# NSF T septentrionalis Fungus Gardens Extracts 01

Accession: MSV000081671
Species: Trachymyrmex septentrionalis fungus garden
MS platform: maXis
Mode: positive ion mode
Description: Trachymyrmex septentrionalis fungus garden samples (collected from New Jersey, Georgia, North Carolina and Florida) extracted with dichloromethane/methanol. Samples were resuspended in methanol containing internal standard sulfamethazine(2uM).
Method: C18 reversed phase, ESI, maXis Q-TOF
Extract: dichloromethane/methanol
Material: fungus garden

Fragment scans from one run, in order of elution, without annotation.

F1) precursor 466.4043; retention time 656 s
<peaks>
1. (464.3706;97)
2. (463.3640;100)
3. (450.3409;28)
4. (267.1266;12)
5. (255.1208;23)
6. (254.1166;79)
7. (252.1008;20)
8. (240.0982;25)
9. (211.1018;26)
10. (200.2273;14)
</peaks>

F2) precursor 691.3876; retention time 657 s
<peaks>
1. (691.3858;100)
2. (689.4958;44)
3. (672.4097;3)
4. (671.4115;6)
5. (578.3771;7)
6. (577.3685;12)
7. (566.3356;2)
8. (553.3063;2)
9. (465.2451;4)
10. (191.1449;3)
</peaks>

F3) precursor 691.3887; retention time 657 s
<peaks>
1. (691.3889;100)
2. (689.4969;39)
3. (671.4141;2)
4. (670.4046;2)
5. (578.3698;2)
6. (577.3725;11)
7. (562.4489;1)
8. (465.2468;1)
9. (305.0963;1)
10. (207.1783;1)
</peaks>

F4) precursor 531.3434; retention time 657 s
<peaks>
1. (434.2381;6)
2. (433.2413;37)
3. (432.2383;100)
4. (406.2400;10)
5. (405.2480;21)
6. (404.2445;67)
7. (377.1950;6)
8. (266.1859;5)
9. (251.0438;9)
10. (177.0839;7)
</peaks>

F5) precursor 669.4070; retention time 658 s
<peaks>
1. (669.4049;100)
2. (591.3539;84)
3. (565.3465;100)
4. (543.2699;69)
5. (501.2951;79)
6. (479.2402;68)
7. (465.2176;61)
8. (453.2221;68)
9. (439.1999;80)
10. (353.0976;78)
</peaks>

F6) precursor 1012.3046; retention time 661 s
<peaks>
1. (430.0903;32)
2. (429.0903;39)
3. (371.0972;34)
4. (359.0309;53)
5. (357.0686;23)
6. (356.0698;45)
7. (355.0697;100)
8. (299.0574;23)
9. (281.0511;24)
10. (237.0797;53)
</peaks>

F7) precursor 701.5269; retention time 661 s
<peaks>
1. (684.4225;25)
2. (683.4280;52)
3. (605.3726;15)
4. (557.2748;16)
5. (519.3566;22)
6. (309.0865;23)
7. (271.1097;77)
8. (215.0461;100)
9. (192.1470;17)
10. (191.1421;53)
</peaks>

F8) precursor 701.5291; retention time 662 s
<peaks>
1. (684.4319;22)
2. (683.4179;45)
3. (580.3683;14)
4. (558.2877;14)
5. (557.2819;26)
6. (501.2646;18)
7. (272.1111;16)
8. (271.1073;100)
9. (215.0473;98)
10. (191.1440;71)
</peaks>

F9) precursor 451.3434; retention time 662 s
<peaks>
1. (451.3425;100)
2. (437.3225;3)
3. (436.3214;9)
4. (421.3581;3)
5. (255.1217;5)
6. (254.1163;34)
7. (240.1072;9)
8. (239.0961;4)
9. (224.1049;3)
10. (211.1008;3)
</peaks>

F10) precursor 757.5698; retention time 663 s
<peaks>
1. (757.5704;100)
2. (754.5523;4)
3. (753.5390;3)
4. (647.4706;3)
5. (646.4476;6)
6. (645.4351;11)
7. (309.0834;3)
8. (284.1012;3)
9. (271.1057;7)
10. (239.0569;3)
</peaks>

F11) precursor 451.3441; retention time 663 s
<peaks>
1. (451.3458;100)
2. (437.3234;7)
3. (436.3238;6)
4. (419.3210;3)
5. (255.1204;9)
6. (254.1191;30)
7. (241.1129;3)
8. (240.1098;3)
9. (239.0939;3)
10. (212.1004;3)
</peaks>

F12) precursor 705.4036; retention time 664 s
<peaks>
1. (705.4072;100)
2. (703.5300;3)
3. (685.4407;4)
4. (355.0747;5)
5. (325.1993;3)
6. (272.1121;4)
7. (271.1128;5)
8. (216.0501;4)
9. (215.0433;10)
10. (191.1366;4)
</peaks>

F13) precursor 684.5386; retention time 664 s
<peaks>
1. (605.3691;13)
2. (579.3651;21)
3. (557.2781;20)
4. (453.2163;31)
5. (353.0889;13)
6. (327.0757;21)
7. (241.0734;32)
8. (240.0598;12)
9. (239.0562;100)
10. (221.0454;29)
</peaks>

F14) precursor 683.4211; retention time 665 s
<peaks>
1. (683.4182;100)
2. (605.3722;75)
3. (580.3664;20)
4. (579.3587;43)
5. (557.2842;54)
6. (453.2205;29)
7. (327.0800;30)
8. (240.0615;20)
9. (239.0566;75)
10. (221.0427;27)
</peaks>

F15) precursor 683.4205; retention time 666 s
<peaks>
1. (683.4259;73)
2. (605.3729;100)
3. (579.3621;65)
4. (557.2872;32)
5. (479.2314;43)
6. (453.2168;31)
7. (431.1386;23)
8. (353.0972;32)
9. (327.0750;29)
10. (239.0553;50)
</peaks>

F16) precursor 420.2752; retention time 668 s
<peaks>
1. (418.3806;10)
2. (418.2766;11)
3. (417.3732;11)
4. (305.1552;12)
5. (296.1683;5)
6. (169.9920;18)
7. (169.0171;15)
8. (168.9961;20)
9. (167.9925;100)
</peaks>

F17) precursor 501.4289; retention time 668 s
<peaks>
1. (365.2995;26)
2. (364.2994;52)
3. (363.2993;100)
4. (346.2736;15)
5. (318.2752;8)
6. (301.2666;6)
7. (270.1147;6)
8. (256.1064;6)
9. (223.1516;19)
10. (210.0907;5)
</peaks>

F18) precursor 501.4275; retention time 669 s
<peaks>
1. (501.4252;18)
2. (466.3323;17)
3. (365.3153;17)
4. (364.2986;66)
5. (363.2991;100)
6. (346.2740;29)
7. (318.2832;36)
8. (248.2079;10)
9. (223.1447;34)
10. (185.1361;9)
</peaks>

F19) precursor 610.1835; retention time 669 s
<peaks>
1. (418.9955;22)
2. (415.0361;18)
3. (357.0676;19)
4. (356.0733;46)
5. (355.0698;100)
6. (299.0616;59)
7. (285.0094;64)
8. (266.9983;24)
9. (239.0947;46)
10. (221.0865;19)
</peaks>

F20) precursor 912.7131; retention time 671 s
<peaks>
1. (912.7170;2)
2. (351.2868;4)
3. (309.2684;3)
4. (308.2675;18)
5. (307.2637;100)
6. (289.2487;2)
</peaks>

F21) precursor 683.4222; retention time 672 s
<peaks>
1. (683.4221;56)
2. (606.3777;29)
3. (605.3751;95)
4. (579.3567;77)
5. (558.2836;24)
6. (557.2825;54)
7. (479.2351;100)
8. (453.2207;86)
9. (353.0930;43)
10. (327.0797;36)
</peaks>

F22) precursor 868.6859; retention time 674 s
<peaks>
1. (333.2735;2)
2. (308.2664;18)
3. (307.2636;100)
</peaks>

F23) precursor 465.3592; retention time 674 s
<peaks>
1. (465.3601;100)
2. (451.3394;5)
3. (450.3355;6)
4. (449.3296;2)
5. (433.3324;3)
6. (255.1203;7)
7. (254.1173;36)
8. (241.1090;2)
9. (239.0944;5)
10. (211.0987;3)
</peaks>

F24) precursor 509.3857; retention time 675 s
<peaks>
1. (490.4999;8)
2. (478.3755;26)
3. (299.1097;15)
4. (285.1305;25)
5. (284.1309;100)
6. (282.2836;9)
7. (282.1130;12)
8. (269.1024;16)
9. (268.1051;9)
10. (254.0785;12)
</peaks>

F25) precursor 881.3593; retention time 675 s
<peaks>
1. (879.6434;18)
2. (617.2266;80)
3. (543.2131;16)
4. (533.1301;41)
5. (459.1047;21)
6. (354.0986;16)
7. (353.0980;100)
8. (301.0129;17)
9. (279.0810;19)
10. (170.9712;31)
</peaks>

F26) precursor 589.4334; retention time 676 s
<peaks>
1. (589.4376;100)
2. (587.4120;14)
3. (450.2828;21)
4. (449.2821;85)
5. (391.2034;30)
6. (309.1193;17)
7. (253.0518;14)
8. (206.9919;15)
9. (205.0367;16)
10. (177.0922;13)
</peaks>

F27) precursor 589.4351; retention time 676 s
<peaks>
1. (589.4357;100)
2. (548.3547;6)
3. (450.2887;20)
4. (449.2745;80)
5. (393.2143;8)
6. (325.1601;6)
7. (309.1227;19)
8. (249.0650;7)
9. (245.2294;6)
10. (175.0202;7)
</peaks>

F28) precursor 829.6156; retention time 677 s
<peaks>
1. (829.6157;100)
2. (827.6060;3)
3. (827.5230;1)
4. (826.4467;1)
5. (705.5030;1)
6. (579.3526;1)
7. (309.3127;1)
8. (308.2661;6)
9. (307.2581;4)
10. (189.1208;1)
</peaks>

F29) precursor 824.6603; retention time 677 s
<peaks>
1. (765.5393;3)
2. (309.2721;4)
3. (308.2671;21)
4. (307.2621;100)
</peaks>

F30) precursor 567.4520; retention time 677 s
<peaks>
1. (564.5438;7)
2. (526.4340;11)
3. (525.4399;9)
4. (467.3712;9)
5. (427.2961;7)
6. (400.2091;8)
7. (351.9874;8)
8. (231.0807;67)
9. (175.1302;7)
10. (175.0153;100)
</peaks>

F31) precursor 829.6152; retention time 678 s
<peaks>
1. (829.6154;100)
2. (827.6066;1)
3. (705.4164;1)
4. (358.1159;1)
5. (309.2649;1)
6. (308.2632;9)
7. (307.2603;5)
8. (295.1270;1)
9. (280.1736;1)
10. (280.1221;1)
</peaks>

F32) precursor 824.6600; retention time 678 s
<peaks>
1. (351.2866;4)
2. (308.2649;26)
3. (307.2625;100)
4. (289.2516;3)
</peaks>

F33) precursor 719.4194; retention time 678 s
<peaks>
1. (719.4188;100)
2. (717.5773;4)
3. (717.4718;3)
4. (717.3958;3)
5. (716.6929;2)
6. (698.4371;2)
7. (595.4011;3)
8. (574.4281;3)
9. (503.3083;2)
10. (484.2211;2)
</peaks>

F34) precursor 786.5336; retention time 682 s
<peaks>
1. (664.4619;20)
2. (663.5070;7)
3. (663.4549;40)
4. (608.3950;28)
5. (607.3891;91)
6. (552.3387;33)
7. (551.3268;100)
8. (496.2760;13)
9. (495.2636;50)
10. (439.2011;11)
</peaks>

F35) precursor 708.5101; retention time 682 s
<peaks>
1. (664.4537;10)
2. (663.4590;22)
3. (609.4057;7)
4. (608.3985;31)
5. (607.3889;97)
6. (553.3392;5)
7. (552.3290;27)
8. (551.3302;100)
9. (496.2685;16)
10. (495.2650;60)
</peaks>

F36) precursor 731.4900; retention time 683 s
<peaks>
1. (728.4614;13)
2. (721.3975;15)
3. (688.4407;48)
4. (687.4459;100)
5. (686.4305;91)
6. (608.3898;17)
7. (562.3633;15)
8. (551.3209;23)
9. (495.2568;17)
10. (210.1212;12)
</peaks>

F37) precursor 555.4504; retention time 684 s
<peaks>
1. (555.4539;100)
2. (553.4330;10)
3. (416.2927;9)
4. (415.2961;41)
5. (401.2813;13)
6. (299.2575;11)
7. (262.1199;10)
8. (261.1246;14)
9. (223.1523;9)
10. (166.9860;10)
</peaks>

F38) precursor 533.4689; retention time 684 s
<peaks>
1. (531.3395;14)
2. (484.2335;11)
3. (442.4098;20)
4. (310.3141;11)
5. (300.2646;10)
6. (282.2802;100)
7. (281.2886;13)
8. (267.2735;11)
9. (182.1521;11)
10. (168.0078;11)
</peaks>

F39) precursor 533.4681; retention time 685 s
<peaks>
1. (415.2161;14)
2. (382.1541;14)
3. (336.3407;17)
4. (316.2385;15)
5. (299.3027;24)
6. (282.2725;100)
7. (281.3019;16)
8. (258.9809;18)
9. (251.0495;19)
10. (182.0842;18)
</peaks>

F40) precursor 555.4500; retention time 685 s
<peaks>
1. (555.4548;100)
2. (513.4668;9)
3. (416.3008;10)
4. (415.2979;34)
5. (401.2748;11)
6. (281.1422;11)
7. (271.1746;7)
8. (261.1219;19)
9. (249.1620;8)
10. (167.9979;12)
</peaks>

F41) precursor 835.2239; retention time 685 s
<peaks>
1. (831.6270;14)
2. (415.0348;19)
3. (359.0299;38)
4. (357.0678;27)
5. (356.0689;38)
6. (355.0706;100)
7. (301.0619;17)
8. (300.0617;24)
9. (299.0614;71)
10. (239.0940;44)
</peaks>

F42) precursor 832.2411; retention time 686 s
<peaks>
1. (830.6172;64)
2. (829.6168;93)
3. (415.0359;29)
4. (359.0279;30)
5. (356.0702;49)
6. (355.0696;100)
7. (341.0167;20)
8. (299.0612;62)
9. (285.0075;19)
10. (239.0941;45)
</peaks>

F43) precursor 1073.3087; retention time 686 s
<peaks>
1. (445.1217;26)
2. (429.0903;52)
3. (373.0988;17)
4. (372.0973;16)
5. (371.0999;47)
6. (359.0288;37)
7. (357.0659;16)
8. (356.0685;25)
9. (355.0676;100)
10. (299.0582;20)
</peaks>

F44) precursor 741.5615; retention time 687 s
<peaks>
1. (741.5577;100)
2. (739.4875;22)
3. (737.5686;5)
4. (658.9501;5)
5. (577.3126;5)
6. (573.2291;7)
7. (523.0113;5)
8. (436.0760;7)
9. (317.0832;6)
10. (259.2424;9)
</peaks>

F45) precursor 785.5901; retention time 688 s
<peaks>
1. (785.5895;100)
2. (783.6339;4)
3. (773.4488;4)
4. (641.5240;4)
5. (496.2706;4)
6. (487.3271;4)
7. (348.2393;5)
8. (323.2189;4)
9. (309.2688;4)
10. (175.1167;4)
</peaks>

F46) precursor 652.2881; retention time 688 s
<peaks>
1. (487.2911;6)
2. (486.3058;34)
3. (485.3026;100)
4. (452.3238;6)
5. (403.2280;13)
6. (388.2092;11)
7. (318.3115;10)
8. (271.1083;7)
9. (225.0853;8)
10. (189.1642;7)
</peaks>

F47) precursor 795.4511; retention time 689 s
<peaks>
1. (795.4526;100)
2. (791.6244;4)
3. (702.6402;4)
4. (670.3969;5)
5. (558.2748;7)
6. (554.2040;5)
7. (335.2347;4)
8. (311.0663;4)
9. (233.2218;4)
10. (188.1471;5)
</peaks>

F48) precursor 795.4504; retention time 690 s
<peaks>
1. (795.4497;100)
2. (793.4946;3)
3. (792.5765;3)
4. (774.4950;3)
5. (670.4112;6)
6. (661.4426;2)
7. (454.3260;3)
8. (431.7764;2)
9. (427.2585;2)
10. (306.1790;2)
</peaks>

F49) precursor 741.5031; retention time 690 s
<peaks>
1. (741.5045;100)
2. (739.9708;4)
3. (725.4710;4)
4. (688.4292;3)
5. (578.3830;3)
6. (576.4664;3)
7. (518.3936;3)
8. (408.3797;4)
9. (379.2789;3)
10. (311.2883;4)
</peaks>

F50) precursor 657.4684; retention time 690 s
<peaks>
1. (655.5494;45)
2. (641.5259;67)
3. (589.4857;100)
4. (588.4686;41)
5. (587.4600;48)
6. (525.4456;31)
7. (487.2839;35)
8. (297.1180;30)
9. (271.1082;98)
10. (233.1586;48)
</peaks>

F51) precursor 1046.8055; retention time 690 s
<peaks>
1. (1046.8088;22)
2. (1018.7089;4)
3. (879.8151;4)
4. (354.3061;6)
5. (351.2919;9)
6. (310.2808;31)
7. (309.2767;100)
8. (308.2667;12)
9. (307.2630;61)
10. (291.2569;4)
</peaks>

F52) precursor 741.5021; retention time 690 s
<peaks>
1. (741.5070;100)
2. (737.6517;5)
3. (687.4578;5)
4. (615.3832;5)
5. (575.4639;5)
6. (538.2274;4)
7. (496.4475;6)
8. (440.2096;5)
9. (274.0987;4)
10. (177.1635;5)
</peaks>

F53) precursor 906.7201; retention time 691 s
<peaks>
1. (904.7043;20)
2. (904.6350;24)
3. (903.6208;22)
4. (777.5249;13)
5. (390.1567;13)
6. (309.2760;75)
7. (283.2621;55)
8. (281.2506;62)
9. (256.2347;36)
10. (255.2340;100)
</peaks>

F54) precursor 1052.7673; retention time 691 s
<peaks>
1. (1052.7648;100)
2. (1049.7826;4)
3. (881.4797;3)
4. (790.2071;4)
5. (361.0214;4)
6. (310.2913;7)
7. (309.2755;14)
8. (308.2776;4)
9. (308.2572;3)
10. (307.2608;8)
</peaks>

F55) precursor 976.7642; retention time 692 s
<peaks>
1. (976.7599;12)
2. (974.7186;4)
3. (439.3488;4)
4. (309.2754;4)
5. (308.2657;9)
6. (307.2628;88)
7. (290.2568;3)
8. (284.2626;16)
9. (283.2627;100)
10. (281.2509;6)
</peaks>

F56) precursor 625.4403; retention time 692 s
<peaks>
1. (625.4403;100)
2. (623.5242;11)
3. (400.9837;7)
4. (385.2342;8)
5. (361.1752;8)
6. (357.1971;26)
7. (335.2118;11)
8. (314.2113;9)
9. (313.2104;24)
10. (287.1902;25)
</peaks>

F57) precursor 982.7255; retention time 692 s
<peaks>
1. (982.7266;100)
2. (979.7513;8)
3. (675.3720;7)
4. (429.0887;15)
5. (356.0682;10)
6. (355.0711;9)
7. (308.2601;14)
8. (307.2769;13)
9. (284.2622;13)
10. (283.2623;18)
</peaks>

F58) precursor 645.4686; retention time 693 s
<peaks>
1. (603.4532;8)
2. (587.4664;11)
3. (579.4791;11)
4. (578.4835;41)
5. (577.4859;100)
6. (571.5466;12)
7. (473.4768;9)
8. (453.2236;7)
9. (361.3186;9)
10. (287.1941;17)
</peaks>

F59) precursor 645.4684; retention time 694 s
<peaks>
1. (643.5835;10)
2. (643.4597;8)
3. (589.4451;7)
4. (579.4900;11)
5. (578.4893;20)
6. (577.4778;100)
7. (395.1873;8)
8. (364.3545;6)
9. (327.2397;7)
10. (235.0556;7)
</peaks>

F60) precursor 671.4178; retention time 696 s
<peaks>
1. (671.4201;100)
2. (669.5769;5)
3. (669.3583;6)
4. (668.1301;4)
5. (652.4516;5)
6. (502.3052;11)
7. (501.2984;12)
8. (419.2204;5)
9. (333.1122;5)
10. (203.1328;4)
</peaks>

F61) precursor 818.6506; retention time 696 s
<peaks>
1. (818.6489;100)
2. (815.5911;10)
3. (707.5227;6)
4. (706.5208;18)
5. (664.5494;9)
6. (662.5422;19)
7. (524.2816;7)
8. (309.2900;6)
9. (303.0183;8)
10. (283.2636;7)
</peaks>

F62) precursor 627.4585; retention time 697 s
<peaks>
1. (627.4546;100)
2. (625.4932;7)
3. (625.4445;9)
4. (385.2336;17)
5. (357.2090;15)
6. (357.0675;7)
7. (355.0659;9)
8. (315.2263;60)
9. (288.1945;12)
10. (287.1938;39)
</peaks>

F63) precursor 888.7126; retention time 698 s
<peaks>
1. (886.6558;5)
2. (885.6533;8)
3. (351.2906;2)
4. (310.2789;2)
5. (309.2773;9)
6. (308.2679;8)
7. (307.2634;60)
8. (284.2668;17)
9. (283.2625;100)
10. (281.2472;8)
</peaks>

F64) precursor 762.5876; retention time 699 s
<peaks>
1. (762.5859;100)
2. (707.6261;7)
3. (706.6293;25)
4. (651.4742;13)
5. (650.4660;20)
6. (606.4781;22)
7. (604.4580;17)
8. (492.3243;15)
9. (336.2185;7)
10. (312.1448;7)
</peaks>

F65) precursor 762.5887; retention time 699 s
<peaks>
1. (762.5842;100)
2. (706.6259;35)
3. (651.4676;17)
4. (650.4570;29)
5. (606.4742;21)
6. (604.4572;8)
7. (492.3260;11)
8. (336.2128;10)
9. (280.1534;9)
10. (255.0853;17)
</peaks>

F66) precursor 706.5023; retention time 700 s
<peaks>
1. (702.5003;25)
2. (649.4455;20)
3. (639.4407;23)
4. (589.4698;23)
5. (579.4839;18)
6. (578.4849;44)
7. (577.4777;100)
8. (540.3409;19)
9. (279.0725;22)
10. (207.1179;67)
</peaks>

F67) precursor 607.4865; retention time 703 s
<peaks>
1. (518.4519;14)
2. (466.3358;10)
3. (444.3663;9)
4. (280.2044;13)
5. (273.1308;10)
6. (272.1164;24)
7. (271.1118;100)
8. (216.0578;9)
9. (215.0475;87)
10. (187.0148;19)
</peaks>

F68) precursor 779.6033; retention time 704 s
<peaks>
1. (779.5959;100)
2. (777.4951;8)
3. (693.9894;6)
4. (551.6969;6)
5. (533.3480;6)
6. (360.0295;6)
7. (355.0658;8)
8. (227.1412;7)
9. (227.0705;7)
10. (217.0244;6)
</peaks>

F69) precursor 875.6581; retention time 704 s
<peaks>
1. (875.6583;100)
2. (873.6440;3)
3. (872.6042;3)
4. (871.6041;2)
5. (809.4724;1)
6. (333.2396;1)
7. (310.2808;7)
8. (309.2809;6)
9. (308.2642;5)
10. (307.2617;4)
</peaks>

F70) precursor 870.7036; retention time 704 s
<peaks>
1. (870.7052;3)
2. (811.4624;2)
3. (810.4637;2)
4. (809.4696;9)
5. (335.2919;2)
6. (311.2834;7)
7. (310.2814;11)
8. (309.2773;100)
9. (308.2624;8)
10. (307.2641;76)
</peaks>

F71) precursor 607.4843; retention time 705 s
<peaks>
1. (605.5129;6)
2. (604.5361;5)
3. (303.2381;5)
4. (283.2702;5)
5. (272.1072;7)
6. (271.1072;69)
7. (216.0482;16)
8. (215.0471;100)
9. (206.0020;5)
10. (201.0351;6)
</peaks>

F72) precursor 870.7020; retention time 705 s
<peaks>
1. (870.6917;3)
2. (809.4564;2)
3. (311.2868;2)
4. (310.2813;20)
5. (309.2779;100)
6. (308.2649;21)
7. (307.2628;84)
</peaks>

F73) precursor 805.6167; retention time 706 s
<peaks>
1. (805.6143;100)
2. (789.4951;6)
3. (788.4878;24)
4. (787.4916;27)
5. (709.4427;8)
6. (685.4398;8)
7. (684.4246;15)
8. (683.4257;45)
9. (662.3436;6)
10. (557.2801;14)
</peaks>

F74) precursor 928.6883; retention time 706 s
<peaks>
1. (928.6856;100)
2. (926.6760;10)
3. (870.6697;7)
4. (868.6649;8)
5. (816.5400;6)
6. (811.4631;6)
7. (809.6289;6)
8. (809.4716;9)
9. (380.1851;6)
10. (263.2348;6)
</peaks>

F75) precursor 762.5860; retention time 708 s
<peaks>
1. (762.5855;100)
2. (651.4766;12)
3. (650.4614;26)
4. (606.4670;3)
5. (604.4505;5)
6. (538.3271;5)
7. (521.3285;3)
8. (494.3520;5)
9. (492.3377;5)
10. (418.2518;5)
</peaks>

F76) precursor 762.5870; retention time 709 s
<peaks>
1. (762.5872;100)
2. (660.5164;4)
3. (652.4722;3)
4. (651.4587;10)
5. (650.4636;43)
6. (632.4538;3)
7. (606.4606;4)
8. (538.3397;3)
9. (475.3347;3)
10. (418.2562;3)
</peaks>

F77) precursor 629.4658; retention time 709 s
<peaks>
1. (629.4655;100)
2. (584.5347;6)
3. (569.4250;6)
4. (490.3183;24)
5. (489.3073;44)
6. (476.2952;5)
7. (446.3998;6)
8. (349.1524;12)
9. (293.0903;13)
10. (201.0268;5)
</peaks>

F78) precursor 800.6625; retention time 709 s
<peaks>
1. (788.4850;12)
2. (787.4850;48)
3. (709.4412;9)
4. (684.4236;14)
5. (683.4197;66)
6. (557.2775;11)
7. (308.2685;10)
8. (307.2636;100)
9. (284.2680;21)
10. (283.2629;85)
</peaks>

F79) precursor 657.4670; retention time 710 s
<peaks>
1. (642.5386;7)
2. (591.4852;11)
3. (590.5573;6)
4. (590.4855;40)
5. (589.4818;100)
6. (398.3436;6)
7. (376.2462;9)
8. (354.2374;6)
9. (315.2003;6)
10. (247.2120;8)
</peaks>

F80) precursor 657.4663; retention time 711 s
<peaks>
1. (654.4219;7)
2. (641.5408;5)
3. (591.4979;9)
4. (590.4821;35)
5. (589.4799;100)
6. (528.2603;5)
7. (438.9296;6)
8. (401.0428;7)
9. (311.3134;5)
10. (204.0858;10)
</peaks>

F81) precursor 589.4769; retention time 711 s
<peaks>
1. (589.4769;100)
2. (587.5872;21)
3. (587.5289;9)
4. (509.4458;11)
5. (417.2439;10)
6. (364.3206;10)
7. (285.1756;12)
8. (283.2482;19)
9. (233.1284;13)
10. (221.1380;11)
</peaks>

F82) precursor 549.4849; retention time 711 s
<peaks>
1. (549.4904;100)
2. (547.5142;45)
3. (547.4238;25)
4. (522.4863;23)
5. (385.3123;23)
6. (285.2868;30)
7. (269.2764;28)
8. (251.2298;23)
9. (225.2250;34)
10. (213.1199;38)
</peaks>

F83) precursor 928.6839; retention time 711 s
<peaks>
1. (928.6863;100)
2. (926.6664;11)
3. (925.7357;4)
4. (916.5499;4)
5. (868.6642;4)
6. (381.1738;8)
7. (380.1638;4)
8. (363.1614;4)
9. (353.3336;4)
10. (173.1310;4)
</peaks>

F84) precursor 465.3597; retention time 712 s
<peaks>
1. (465.3565;100)
2. (450.3398;11)
3. (380.2560;9)
4. (283.0468;12)
5. (268.2762;12)
6. (256.2305;10)
7. (254.1145;21)
8. (241.1206;12)
9. (224.1041;11)
10. (223.0586;8)
</peaks>

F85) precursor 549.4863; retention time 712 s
<peaks>
1. (547.4973;74)
2. (546.4795;63)
3. (532.3647;68)
4. (466.2999;83)
5. (385.3074;100)
6. (340.1941;57)
7. (310.3069;87)
8. (297.3108;78)
9. (273.1644;74)
10. (219.1180;73)
</peaks>

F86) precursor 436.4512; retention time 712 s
<peaks>
1. (436.4511;100)
2. (434.4275;12)
3. (419.4405;11)
4. (418.4329;12)
5. (363.1551;13)
6. (268.2686;17)
7. (264.2663;27)
8. (254.2431;12)
9. (254.1146;14)
10. (240.2349;12)
</peaks>

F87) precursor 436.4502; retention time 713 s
<peaks>
1. (436.4535;100)
2. (422.0566;8)
3. (418.4270;8)
4. (306.3168;6)
5. (278.2773;7)
6. (264.2624;14)
7. (254.2380;6)
8. (250.2540;7)
9. (241.2318;7)
10. (240.2305;9)
</peaks>

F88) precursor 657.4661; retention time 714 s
<peaks>
1. (592.4987;35)
2. (591.5637;10)
3. (591.4976;100)
4. (590.4904;23)
5. (589.4794;99)
6. (582.9534;8)
7. (466.3629;15)
8. (465.3573;32)
9. (376.2625;11)
10. (205.1916;7)
</peaks>

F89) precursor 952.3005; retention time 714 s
<peaks>
1. (608.4303;4)
2. (355.0789;4)
3. (344.3242;3)
4. (311.0961;7)
5. (240.0861;3)
6. (239.0752;5)
7. (238.0800;23)
8. (237.0805;100)
9. (233.1751;6)
10. (223.0659;4)
</peaks>

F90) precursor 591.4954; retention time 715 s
<peaks>
1. (591.4913;100)
2. (589.5657;12)
3. (589.4875;37)
4. (587.5121;12)
5. (559.4523;10)
6. (509.4234;14)
7. (476.2709;10)
8. (452.3588;12)
9. (338.1827;12)
10. (249.0759;25)
</peaks>

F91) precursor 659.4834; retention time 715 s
<peaks>
1. (593.5106;9)
2. (592.4993;51)
3. (591.4954;100)
4. (589.4840;13)
5. (490.3856;9)
6. (448.9514;8)
7. (378.3279;9)
8. (321.2723;8)
9. (279.0774;13)
10. (217.1943;9)
</peaks>

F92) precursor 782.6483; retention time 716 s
<peaks>
1. (779.5147;2)
2. (310.2856;16)
3. (309.2791;100)
4. (308.2669;24)
5. (307.2642;65)
6. (244.1634;3)
7. (223.0763;3)
8. (217.0458;3)
9. (214.1335;3)
10. (201.1617;6)
</peaks>

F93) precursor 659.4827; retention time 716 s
<peaks>
1. (657.5061;9)
2. (593.5054;13)
3. (592.5084;31)
4. (591.4971;100)
5. (589.4703;6)
6. (551.3198;6)
7. (425.1835;6)
8. (418.2732;4)
9. (321.2507;7)
10. (273.0912;5)
</peaks>

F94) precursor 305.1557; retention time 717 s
<peaks>
1. (305.1587;100)
2. (303.1670;9)
3. (303.1349;13)
4. (287.1367;14)
5. (235.8982;14)
6. (220.8885;9)
7. (215.8833;10)
8. (213.2358;13)
9. (188.1462;13)
</peaks>

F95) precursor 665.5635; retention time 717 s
<peaks>
1. (501.3077;21)
2. (500.3243;28)
3. (499.3164;98)
4. (484.2748;30)
5. (483.2645;83)
6. (332.3393;30)
7. (301.0582;41)
8. (245.0933;26)
9. (220.1771;21)
10. (219.1747;100)
</peaks>

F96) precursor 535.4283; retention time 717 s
<peaks>
1. (535.4230;100)
2. (533.4023;7)
3. (533.2941;8)
4. (450.3606;6)
5. (403.2040;8)
6. (300.3035;9)
7. (298.2792;10)
8. (283.2776;10)
9. (282.2755;27)
10. (269.0002;8)
</peaks>

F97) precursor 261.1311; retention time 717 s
<peaks>
1. (261.1315;100)
2. (215.8937;14)
3. (207.1991;11)
4. (202.1153;11)
5. (198.0928;12)
6. (197.1372;16)
</peaks>

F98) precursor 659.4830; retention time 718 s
<peaks>
1. (641.5262;9)
2. (594.5146;6)
3. (593.4819;7)
4. (592.4966;52)
5. (591.4946;100)
6. (590.4810;12)
7. (589.4722;32)
8. (588.4744;11)
9. (354.2163;6)
10. (327.3047;6)
</peaks>

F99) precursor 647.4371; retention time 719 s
<peaks>
1. (647.4313;42)
2. (645.4926;20)
3. (591.4901;31)
4. (590.4799;20)
5. (589.4769;100)
6. (583.4352;16)
7. (457.4106;16)
8. (364.3586;15)
9. (347.2985;14)
10. (282.9333;19)
</peaks>

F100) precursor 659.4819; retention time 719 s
<peaks>
1. (657.5582;6)
2. (656.6762;5)
3. (593.4956;10)
4. (592.5037;9)
5. (591.4955;24)
6. (590.4861;50)
7. (589.4808;100)
8. (453.2235;5)
9. (206.0604;5)
10. (201.0310;6)
</peaks>

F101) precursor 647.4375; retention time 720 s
<peaks>
1. (647.4420;14)
2. (644.4933;18)
3. (630.6020;11)
4. (590.4834;43)
5. (589.4785;100)
6. (383.3232;10)
7. (364.3520;26)
8. (202.0352;11)
9. (201.0298;29)
10. (167.9946;13)
</peaks>

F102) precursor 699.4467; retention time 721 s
<peaks>
1. (699.4490;100)
2. (681.5422;5)
3. (621.4133;5)
4. (583.4072;6)
5. (540.3150;5)
6. (529.3229;8)
7. (347.2413;5)
8. (232.1618;5)
9. (207.0641;5)
10. (183.1112;4)
</peaks>

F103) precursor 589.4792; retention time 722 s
<peaks>
1. (589.4826;100)
2. (587.4188;6)
3. (585.4257;7)
4. (449.2788;8)
5. (388.3534;8)
6. (299.2536;14)
7. (297.2381;7)
8. (252.1691;7)
9. (227.2594;7)
10. (167.9947;7)
</peaks>

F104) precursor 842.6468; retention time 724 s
<peaks>
1. (842.6482;100)
2. (840.6378;12)
3. (797.5729;3)
4. (730.5278;3)
5. (602.3287;3)
6. (589.4818;4)
7. (295.2144;3)
8. (279.0791;3)
9. (276.8898;3)
10. (262.1809;2)
</peaks>

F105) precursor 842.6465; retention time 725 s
<peaks>
1. (842.6476;100)
2. (840.6263;20)
3. (755.9561;3)
4. (731.5153;3)
5. (730.5059;6)
6. (589.4786;5)
7. (406.2612;3)
8. (337.1517;3)
9. (271.2105;3)
10. (184.8870;3)
</peaks>

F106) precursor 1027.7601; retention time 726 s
<peaks>
1. (1027.7634;100)
2. (1025.7062;6)
3. (1025.6698;5)
4. (720.4648;4)
5. (429.1476;4)
6. (309.2794;14)
7. (304.8105;4)
8. (285.2665;5)
9. (284.2731;7)
10. (283.2585;15)
</peaks>

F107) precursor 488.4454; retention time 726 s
<peaks>
1. (486.4956;7)
2. (391.3497;10)
3. (390.3450;32)
4. (389.3348;100)
5. (388.3337;8)
6. (387.3301;21)
7. (371.3394;7)
8. (344.8205;9)
9. (334.8030;7)
10. (318.7956;10)
</peaks>

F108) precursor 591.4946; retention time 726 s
<peaks>
1. (591.4951;100)
2. (589.4834;30)
3. (589.3919;8)
4. (535.2690;7)
5. (488.1869;7)
6. (327.2873;10)
7. (300.2640;12)
8. (299.2585;8)
9. (202.1032;6)
10. (199.0704;8)
</peaks>

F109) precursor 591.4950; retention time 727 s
<peaks>
1. (591.4973;100)
2. (589.4835;18)
3. (589.4075;5)
4. (391.0234;5)
5. (360.2717;4)
6. (334.8325;5)
7. (327.2897;15)
8. (321.2380;5)
9. (299.2510;9)
10. (184.8901;5)
</peaks>

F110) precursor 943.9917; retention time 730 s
<peaks>
1. (944.0008;100)
2. (927.5222;18)
3. (688.6244;42)
4. (683.6398;23)
5. (682.6316;22)
6. (681.6628;24)
7. (680.6448;16)
8. (630.2117;19)
9. (382.2051;18)
10. (283.0209;27)
</peaks>

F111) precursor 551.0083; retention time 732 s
<peaks>
1. (549.4850;41)
2. (549.4440;100)
3. (545.9529;32)
4. (525.8851;29)
5. (455.8838;28)
6. (453.9724;24)
7. (424.9850;27)
8. (397.9688;25)
9. (385.4597;33)
10. (168.9398;32)
</peaks>

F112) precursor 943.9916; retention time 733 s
<peaks>
1. (943.9868;100)
2. (886.6716;10)
3. (856.3895;8)
4. (798.2853;10)
5. (744.6093;8)
6. (713.3162;7)
7. (698.3040;8)
8. (504.9375;7)
9. (360.8605;12)
10. (308.9359;9)
</peaks>

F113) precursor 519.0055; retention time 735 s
<peaks>
1. (480.4822;26)
2. (424.4765;100)
3. (404.4863;36)
4. (395.4837;84)
5. (391.7281;27)
6. (386.4713;24)
7. (376.4088;30)
8. (339.9696;59)
9. (338.9650;27)
10. (302.8217;34)
</peaks>

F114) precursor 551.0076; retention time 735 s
<peaks>
1. (545.9535;100)
2. (527.9857;76)
3. (508.0317;83)
4. (450.4707;81)
5. (432.3986;69)
6. (394.4579;79)
7. (382.7665;71)
8. (365.9893;75)
9. (319.9892;74)
10. (259.9377;74)
</peaks>

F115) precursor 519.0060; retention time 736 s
<peaks>
1. (451.4880;42)
2. (442.4849;24)
3. (424.4772;85)
4. (395.4802;100)
5. (388.7970;26)
6. (387.4766;25)
7. (386.9882;24)
8. (330.9771;22)
9. (298.9789;25)
10. (221.8830;24)
</peaks>

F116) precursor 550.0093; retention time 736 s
<peaks>
1. (545.9623;78)
2. (474.9355;59)
3. (453.9692;95)
4. (431.4938;60)
5. (367.9408;57)
6. (360.9741;53)
7. (232.9456;65)
8. (232.9284;72)
9. (214.9148;100)
10. (169.9364;57)
</peaks>

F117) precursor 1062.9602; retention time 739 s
<peaks>
1. (1040.9629;24)
2. (1039.9398;99)
3. (1022.9171;15)
4. (1021.9478;100)
5. (1005.9825;14)
6. (996.9406;21)
7. (995.9483;34)
8. (977.9378;15)
9. (922.0139;17)
10. (881.9997;18)
</peaks>

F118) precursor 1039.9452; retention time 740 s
<peaks>
1. (1039.9553;100)
2. (1037.9976;16)
3. (1021.9284;97)
4. (1013.9761;23)
5. (1005.9775;30)
6. (995.9483;35)
7. (977.9494;52)
8. (922.0108;26)
9. (897.9887;14)
10. (825.9602;17)
</peaks>
